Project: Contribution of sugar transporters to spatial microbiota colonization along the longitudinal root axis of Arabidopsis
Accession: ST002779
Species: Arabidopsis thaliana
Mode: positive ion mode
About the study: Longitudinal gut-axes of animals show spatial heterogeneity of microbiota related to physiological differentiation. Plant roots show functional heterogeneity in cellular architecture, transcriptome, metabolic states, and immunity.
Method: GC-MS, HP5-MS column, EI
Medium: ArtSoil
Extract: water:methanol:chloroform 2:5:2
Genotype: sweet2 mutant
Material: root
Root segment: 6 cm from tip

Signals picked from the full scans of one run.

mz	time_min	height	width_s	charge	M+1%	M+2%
216.1	15.63	2.9e3	2	-	-	-
139.0	15.63	2.8e3	2	-	-	-
182.1	15.63	2.6e3	2	-	-	-
90.0	15.63	2.1e3	2	-	-	-
137.1	15.63	2.1e3	2	-	-	-
167.1	15.63	2.1e3	1	-	-	-
158.0	15.63	1.5e3	2	-	-	-
92.0	15.63	1.4e3	2	-	-	-
200.1	15.63	1.4e3	2	-	-	-
297.1	15.63	1.4e3	2	1	29	-
299.2	15.63	8.3e3	2	1	32	11
173.1	15.63	7.2e3	2	-	-	-
241.1	15.63	5.7e3	2	1	21	-
255.1	15.63	3.8e3	2	1	29	-
113.0	15.63	3.1e3	2	-	-	-
100.0	15.63	2.7e3	3	-	-	-
153.1	15.63	2.6e3	2	-	-	-
140.0	15.63	2.6e3	4	-	-	-
168.1	15.63	2.5e3	1	-	-	-
189.1	15.63	2.5e3	2	-	-	-
169.0	15.63	2.4e3	2	-	-	-
219.1	15.63	2.4e3	2	-	-	-
231.1	15.63	2.3e3	2	-	-	-
155.0	15.63	2.2e3	2	-	-	-
141.0	15.63	2.0e3	2	-	-	-
181.1	15.63	1.6e3	2	-	-	-
151.0	15.63	1.6e3	3	-	-	-
196.1	15.63	1.4e3	2	-	-	-
220.0	15.63	1.2e3	2	-	-	-
238.1	15.63	1.2e3	2	-	-	-
361.2	15.64	4.9e3	2	1	38	20
210.1	15.64	1.7e3	2	-	-	-
163.0	15.64	1.7e3	2	-	-	-
177.0	15.64	1.2e3	4	-	-	-
156.0	15.64	1.1e3	3	-	-	-
331.1	15.64	1.7e3	3	-	-	-
282.1	15.69	2.0e3	2	-	-	-
334.1	15.70	1.2e3	2	-	-	-
205.0	15.70	3.2e3	4	-	-	-
305.1	15.70	3.1e3	3	-	-	-
292.1	15.71	3.3e3	2	-	-	-
319.1	15.71	2.8e3	2	-	-	-
307.0	15.71	1.5e3	2	1	31	-
333.1	15.71	3.0e3	3	-	-	-
293.0	15.71	1.4e3	2	-	-	-
306.0	15.71	1.2e3	3	-	-	-
265.0	15.72	1.1e3	3	-	-	-
201.1	15.73	2.3e3	2	-	-	-
204.1	15.73	5.0e3	3	-	-	-
234.0	15.73	4.6e3	2	1	20	11
264.0	15.73	2.7e3	2	-	-	-
249.0	15.74	1.2e3	2	-	-	-
206.0	15.74	2.2e3	2	-	-	-
220.0	15.74	1.6e3	2	-	-	-
66.9	15.74	1.8e3	1	-	-	-
143.0	15.79	2.3e3	3	-	-	-
144.0	15.79	1.8e3	2	-	-	-
156.0	15.87	2.0e3	3	-	-	-
289.1	15.87	1.5e3	2	-	-	-
333.1	15.92	2.2e3	2	1	37	20
101.0	15.93	2.8e3	14	-	-	-
190.0	15.93	1.8e3	3	-	-	-
189.1	15.94	6.5e3	3	-	-	-
359.1	15.94	2.3e3	2	1	36	-
261.0	15.94	1.6e3	3	-	-	-
374.1	15.94	1.7e3	3	-	-	-
173.0	15.94	1.6e3	3	-	-	-
100.0	15.94	5.1e3	4	-	-	-
99.0	15.94	1.5e3	9	-	-	-
135.0	15.95	1.3e3	3	-	-	-
145.0	15.99	1.6e3	8	-	-	-
130.0	15.99	4.3e3	4	-	-	-
142.0	15.99	1.6e3	3	-	-	-
186.0	16.00	3.7e3	2	-	-	-
227.1	16.00	6.4e3	2	1	23	-
257.1	16.00	3.3e3	2	-	-	-
202.0	16.00	2.9e3	2	-	-	-
171.0	16.00	2.8e3	3	-	-	-
213.0	16.00	2.4e3	2	-	-	-
232.1	16.00	2.2e3	2	-	-	-
158.1	16.00	2.2e3	2	-	-	-
128.0	16.00	1.8e3	4	-	-	-
230.0	16.00	1.7e3	9	-	-	-
188.0	16.00	1.6e3	3	-	-	-
172.0	16.00	1.4e3	3	-	-	-
215.0	16.00	1.3e3	5	-	-	-
144.0	16.00	1.3e3	2	-	-	-
233.1	16.00	2.8e3	3	-	-	-
84.0	16.00	2.4e3	3	-	-	-
156.0	16.00	1.5e3	2	-	-	-
185.0	16.00	1.5e3	3	-	-	-
170.0	16.00	1.5e3	2	-	-	-
383.1	16.00	1.5e3	2	1	28	25
113.9	16.00	1.1e3	2	-	-	-
155.0	16.01	1.4e3	3	-	-	-
216.0	16.01	1.2e3	3	-	-	-
187.0	16.02	4.6e3	2	-	-	-
299.0	16.03	1.1e3	2	1	25	27
437.2	16.04	2.6e3	13	-	-	-
219.1	16.05	5.2e3	7	-	-	-
308.1	16.05	5.0e3	3	1	33	17
438.1	16.05	1.2e3	7	-	-	-
66.9	16.06	2.2e3	24	-	-	-
323.1	16.06	1.8e3	4	-	-	-
322.1	16.07	5.3e3	5	-	-	-
307.1	16.07	4.4e3	6	-	-	-
91.0	16.07	2.9e3	10	-	-	-
104.0	16.08	2.0e3	6	-	-	-
291.0	16.08	1.4e3	6	-	-	-
324.1	16.08	1.1e3	3	-	-	-
321.1	16.08	1.8e3	5	-	-	-
277.1	16.08	1.8e3	5	-	-	-
351.0	16.08	1.3e3	5	-	-	-
262.0	16.09	2.4e3	6	-	-	-
324.0	16.09	1.2e3	5	-	-	-
319.2	16.09	7.6e3	5	1	32	-
306.1	16.09	2.3e3	6	-	-	-
305.1	16.09	3.6e3	4	-	-	-
249.0	16.09	2.4e3	5	-	-	-
273.0	16.09	1.5e3	4	-	-	-
255.0	16.09	1.1e3	5	-	-	-
331.1	16.10	4.4e3	3	-	-	-
143.0	16.10	2.9e3	4	-	-	-
157.0	16.10	2.7e3	4	-	-	-
332.1	16.10	1.7e3	4	-	-	-
333.1	16.10	1.2e3	3	-	-	-
229.0	16.10	2.7e3	3	-	-	-
231.0	16.10	2.7e3	3	-	-	-
245.0	16.10	1.9e3	2	-	-	-
190.0	16.10	1.5e3	6	-	-	-
113.0	16.10	1.5e3	6	-	-	-
345.1	16.10	1.4e3	4	-	-	-
169.0	16.10	7.5e3	2	1	19	-
271.1	16.10	6.2e3	2	1	26	-
243.1	16.10	5.2e3	2	-	-	-
206.1	16.10	4.0e3	5	-	-	-
220.0	16.10	2.7e3	2	-	-	-
163.0	16.10	2.0e3	4	-	-	-
203.0	16.10	2.0e3	3	-	-	-
244.0	16.10	1.6e3	2	-	-	-
191.1	16.11	8.9e3	4	1	22	-
221.0	16.11	2.6e3	6	-	-	-
232.0	16.11	1.3e3	2	-	-	-
222.0	16.11	1.2e3	3	-	-	-
288.0	16.15	1.3e3	2	-	-	-
327.1	16.16	1.9e3	2	-	-	-
184.2	16.20	6.8e3	2	1	15	4
163.0	16.23	1.1e3	3	-	-	-
205.1	16.24	6.8e3	3	-	-	-
321.1	16.24	4.4e3	2	1	26	11
161.0	16.24	2.2e3	2	-	-	-
151.0	16.24	1.1e3	4	-	-	-
142.0	16.24	1.1e3	4	-	-	-
291.1	16.24	8.0e3	2	1	30	-
434.2	16.24	5.0e3	2	1	37	15
143.0	16.24	3.7e3	2	-	-	-
189.0	16.24	3.6e3	3	-	-	-
206.1	16.24	3.1e3	3	-	-	-
441.2	16.24	2.8e3	2	1	38	-
243.1	16.24	2.8e3	2	-	-	-
177.0	16.24	2.7e3	3	-	-	-
230.0	16.24	2.4e3	2	-	-	-
203.0	16.24	2.2e3	2	-	-	-
157.0	16.24	2.2e3	2	-	-	-
135.0	16.24	2.1e3	3	-	-	-
215.0	16.24	1.7e3	2	-	-	-
419.1	16.24	1.7e3	2	-	-	-
231.0	16.24	1.7e3	3	-	-	-
317.1	16.24	1.4e3	2	-	-	-
155.0	16.24	1.4e3	2	-	-	-
509.2	16.24	1.3e3	2	1	45	14
245.0	16.24	1.3e3	3	-	-	-
406.1	16.24	1.3e3	2	-	-	-
417.1	16.24	1.2e3	3	1	35	-
382.1	16.24	1.2e3	2	1	40	22
433.2	16.24	1.0e4	2	-	-	-
367.2	16.24	1.0e4	2	1	36	22
393.2	16.24	5.4e3	2	1	37	20
293.1	16.24	4.8e3	2	1	26	-
507.2	16.24	4.4e3	2	1	45	-
190.0	16.24	3.0e3	2	-	-	-
343.1	16.24	2.9e3	2	-	-	-
456.2	16.24	2.4e3	2	1	40	27
145.0	16.24	1.5e3	3	-	-	-
392.1	16.24	1.2e3	1	-	-	-
344.1	16.24	1.2e3	2	-	-	-
66.9	16.25	1.9e3	7	-	-	-
331.1	16.25	1.3e3	3	-	-	-
342.0	16.25	1.2e3	3	-	-	-
327.0	16.25	1.8e3	3	-	-	-
175.0	16.25	1.7e3	3	-	-	-
281.0	16.26	9.8e3	2	1	28	20
415.0	16.26	1.7e3	2	-	-	-
503.1	16.26	1.6e3	2	1	51	-
400.9	16.26	1.4e3	2	1	37	-
429.1	16.26	2.9e3	2	1	39	-
341.1	16.26	2.8e3	3	-	-	-
295.0	16.26	1.6e3	3	-	-	-
232.1	16.27	1.0e4	2	-	-	-
358.1	16.27	5.7e3	2	1	28	8
233.1	16.27	3.0e3	2	1	23	-
117.0	16.36	6.0e3	2	-	-	-
327.2	16.36	3.9e3	2	1	35	-
129.0	16.36	2.4e3	3	-	-	-
145.0	16.36	2.0e3	2	-	-	-
361.1	16.41	2.2e3	1	1	38	11
206.0	16.43	1.7e3	3	-	-	-
205.1	16.43	6.5e3	2	-	-	-
217.1	16.43	4.7e3	4	-	-	-
89.0	16.44	1.9e3	3	-	-	-
83.0	16.44	1.9e3	2	-	-	-
218.0	16.44	1.5e3	4	-	-	-
229.0	16.44	1.3e3	2	-	-	-
111.0	16.44	1.3e3	2	-	-	-
189.0	16.44	1.2e3	6	-	-	-
262.1	16.44	1.2e3	2	-	-	-
327.3	16.44	1.0e4	2	1	29	10
157.0	16.44	1.9e3	3	-	-	-
290.1	16.47	2.7e3	2	-	-	-
364.1	16.50	1.4e3	2	1	30	20
316.1	16.50	3.8e3	2	-	-	-
317.1	16.50	1.7e3	2	1	32	-
301.0	16.50	1.5e3	2	-	-	-
202.0	16.50	1.5e3	2	-	-	-
230.0	16.50	1.7e3	2	-	-	-
204.0	16.54	2.2e3	2	-	-	-
155.1	16.59	2.7e3	2	-	-	-
229.1	16.59	1.6e3	2	-	-	-
108.0	16.59	1.2e3	3	-	-	-
157.1	16.59	6.7e3	2	1	17	-
139.0	16.59	3.1e3	2	1	17	-
83.0	16.59	2.1e3	3	-	-	-
111.0	16.59	1.9e3	2	-	-	-
247.1	16.59	1.4e3	2	1	24	-
125.1	16.59	1.2e3	2	-	-	-
97.0	16.59	3.2e3	3	-	-	-
143.0	16.59	1.8e3	2	-	-	-
205.1	16.64	2.8e3	4	-	-	-
319.1	16.64	4.0e3	4	1	28	21
257.1	16.65	1.4e3	2	-	-	-
221.1	16.68	5.2e3	2	1	25	17
295.0	16.68	2.3e3	2	-	-	-
369.1	16.68	1.5e3	2	-	-	-
126.0	16.69	7.0e3	4	-	-	-
155.0	16.69	4.0e3	3	-	-	-
113.0	16.69	1.8e3	5	-	-	-
108.0	16.69	1.6e3	3	-	-	-
139.1	16.69	4.6e3	3	1	18	-
97.0	16.69	4.3e3	4	-	-	-
111.1	16.69	3.4e3	2	-	-	-
83.0	16.69	2.9e3	4	-	-	-
143.0	16.69	1.8e3	2	-	-	-
215.1	16.69	1.7e3	2	-	-	-
125.0	16.69	1.4e3	3	-	-	-
247.1	16.69	1.4e3	3	-	-	-
159.0	16.69	1.1e3	2	-	-	-
157.1	16.70	9.2e3	3	-	-	-
229.1	16.70	2.9e3	2	-	-	-
201.1	16.70	1.8e3	2	-	-	-
231.1	16.70	1.3e3	3	-	-	-
156.0	16.70	1.3e3	3	-	-	-
109.0	16.70	1.2e3	3	-	-	-
150.1	16.70	1.4e3	3	-	-	-
158.0	16.71	1.2e3	3	-	-	-
99.0	16.72	1.1e3	6	-	-	-
221.0	16.79	1.7e3	4	-	-	-
231.1	16.85	1.2e3	2	-	-	-
83.0	16.86	4.1e3	2	-	-	-
82.0	16.86	3.7e3	2	-	-	-
229.1	16.86	2.8e3	2	-	-	-
111.1	16.86	2.3e3	2	-	-	-
201.0	16.86	1.2e3	4	-	-	-
157.1	16.86	7.2e3	2	1	16	14
337.2	16.86	7.1e3	1	1	25	-
67.0	16.86	6.5e3	5	-	-	-
81.0	16.86	6.4e3	2	-	-	-
145.0	16.86	5.1e3	6	-	-	-
97.0	16.86	4.7e3	6	-	-	-
262.2	16.86	4.1e3	1	1	24	-
155.1	16.86	3.8e3	2	-	-	-
109.0	16.86	3.7e3	2	-	-	-
150.1	16.86	3.5e3	2	-	-	-
121.0	16.86	2.8e3	2	-	-	-
68.0	16.86	2.7e3	2	-	-	-
139.0	16.86	2.5e3	2	-	-	-
409.1	16.86	2.1e3	2	1	36	16
123.0	16.86	2.1e3	6	-	-	-
220.1	16.86	2.0e3	1	-	-	-
136.0	16.86	1.9e3	2	-	-	-
151.0	16.86	1.6e3	6	-	-	-
164.0	16.86	1.5e3	2	-	-	-
122.0	16.86	1.4e3	2	-	-	-
187.0	16.86	1.2e3	2	-	-	-
156.0	16.86	1.1e3	5	-	-	-
138.0	16.86	1.1e3	3	-	-	-
110.0	16.86	2.6e3	2	-	-	-
178.1	16.86	2.0e3	2	-	-	-
124.0	16.86	1.6e3	2	-	-	-
180.1	16.89	1.5e3	2	-	-	-
129.0	16.89	8.5e3	6	-	-	-
98.0	16.89	3.0e3	2	-	-	-
84.0	16.89	2.8e3	4	-	-	-
222.2	16.89	2.2e3	2	-	-	-
264.1	16.89	2.1e3	2	-	-	-
137.0	16.89	1.2e3	6	-	-	-
339.3	16.89	9.4e3	2	1	25	-
199.1	16.89	2.1e3	2	-	-	-
185.0	16.89	2.1e3	5	-	-	-
314.3	16.90	8.4e3	2	1	33	-
160.0	16.90	1.6e3	2	-	-	-
108.0	16.91	4.6e3	2	-	-	-
94.1	16.91	2.9e3	2	-	-	-
335.2	16.91	2.5e3	2	1	29	-
163.0	16.91	1.9e3	2	-	-	-
122.0	16.91	1.9e3	2	-	-	-
92.0	16.91	1.1e3	5	-	-	-
120.0	16.91	1.1e3	2	-	-	-
95.1	16.92	7.4e3	2	-	-	-
93.1	16.92	5.0e3	2	-	-	-
80.1	16.92	4.0e3	3	-	-	-
107.0	16.92	3.7e3	2	-	-	-
91.0	16.92	3.3e3	3	-	-	-
121.0	16.92	3.1e3	2	-	-	-
146.1	16.92	1.9e3	3	-	-	-
116.0	16.92	1.7e3	6	-	-	-
173.0	16.92	1.3e3	5	-	-	-
161.0	16.92	1.1e3	2	-	-	-
179.0	16.92	1.1e3	8	-	-	-
357.1	16.92	1.5e3	1	-	-	-
299.0	16.92	1.1e3	3	1	32	-
339.2	16.93	7.2e3	2	-	-	-
337.2	16.96	1.4e3	2	1	28	-
219.0	16.96	1.1e3	2	-	-	-
217.1	16.96	5.4e3	3	-	-	-
262.1	16.96	2.6e3	2	-	-	-
364.1	16.96	2.2e3	2	-	-	-
189.0	16.96	1.8e3	2	-	-	-
393.1	16.96	1.3e3	2	-	-	-
305.0	16.97	1.8e3	2	-	-	-
394.1	16.97	1.5e3	2	-	-	-
114.0	16.97	1.4e3	3	-	-	-
372.1	16.99	1.1e3	2	-	-	-
357.2	16.99	7.9e3	2	1	33	14
265.1	17.05	1.6e3	2	-	-	-
65.0	17.05	1.1e3	4	-	-	-
121.1	17.05	7.8e3	2	1	17	-
96.1	17.05	7.8e3	2	-	-	-
125.1	17.05	6.6e3	2	-	-	-
101.0	17.05	6.5e3	2	-	-	-
82.1	17.05	6.4e3	2	-	-	-
174.1	17.05	6.1e3	2	-	-	-
223.2	17.05	6.0e3	2	-	-	-
213.1	17.05	5.6e3	2	1	22	-
283.2	17.05	5.3e3	2	-	-	-
123.1	17.05	5.1e3	2	-	-	-
87.0	17.05	5.0e3	2	-	-	-
86.0	17.05	4.6e3	2	-	-	-
113.1	17.05	4.2e3	2	-	-	-
339.2	17.05	3.7e3	2	-	-	-
110.1	17.05	3.7e3	2	-	-	-
100.0	17.05	2.9e3	2	-	-	-
90.0	17.05	2.7e3	1	-	-	-
181.0	17.05	2.6e3	4	-	-	-
163.1	17.05	2.6e3	2	-	-	-
88.0	17.05	2.3e3	2	-	-	-
94.0	17.05	2.0e3	2	-	-	-
102.0	17.05	1.7e3	3	-	-	-
114.0	17.05	1.3e3	2	-	-	-
238.2	17.05	1.2e3	2	-	-	-
165.0	17.05	1.1e3	7	-	-	-
138.1	17.05	1.1e3	1	-	-	-
327.2	17.05	9.6e3	2	1	32	14
135.1	17.05	9.5e3	2	1	14	22
188.1	17.05	9.2e3	2	-	-	-
255.2	17.05	8.9e3	2	1	23	-
229.1	17.05	7.6e3	2	-	-	-
173.1	17.05	7.4e3	2	-	-	-
93.0	17.05	7.2e3	2	-	-	-
199.1	17.05	7.0e3	2	-	-	-
107.0	17.05	6.9e3	2	-	-	-
154.1	17.05	6.7e3	2	-	-	-
157.0	17.05	6.5e3	2	-	-	-
115.0	17.05	6.5e3	2	-	-	-
311.2	17.05	6.2e3	2	1	32	-
355.3	17.05	5.9e3	2	-	-	-
68.1	17.05	5.8e3	2	-	-	-
285.2	17.05	5.7e3	2	1	30	11
244.1	17.05	5.5e3	2	-	-	-
91.0	17.05	4.7e3	2	-	-	-
210.1	17.05	4.2e3	2	-	-	-
139.1	17.05	3.8e3	2	-	-	-
168.1	17.05	3.7e3	2	-	-	-
153.1	17.05	3.3e3	2	-	-	-
167.1	17.05	3.3e3	1	-	-	-
216.1	17.05	3.1e3	2	-	-	-
189.1	17.05	3.0e3	2	-	-	-
140.1	17.05	2.7e3	2	-	-	-
141.0	17.05	2.6e3	2	-	-	-
266.2	17.05	2.2e3	1	-	-	-
237.1	17.05	2.2e3	2	-	-	-
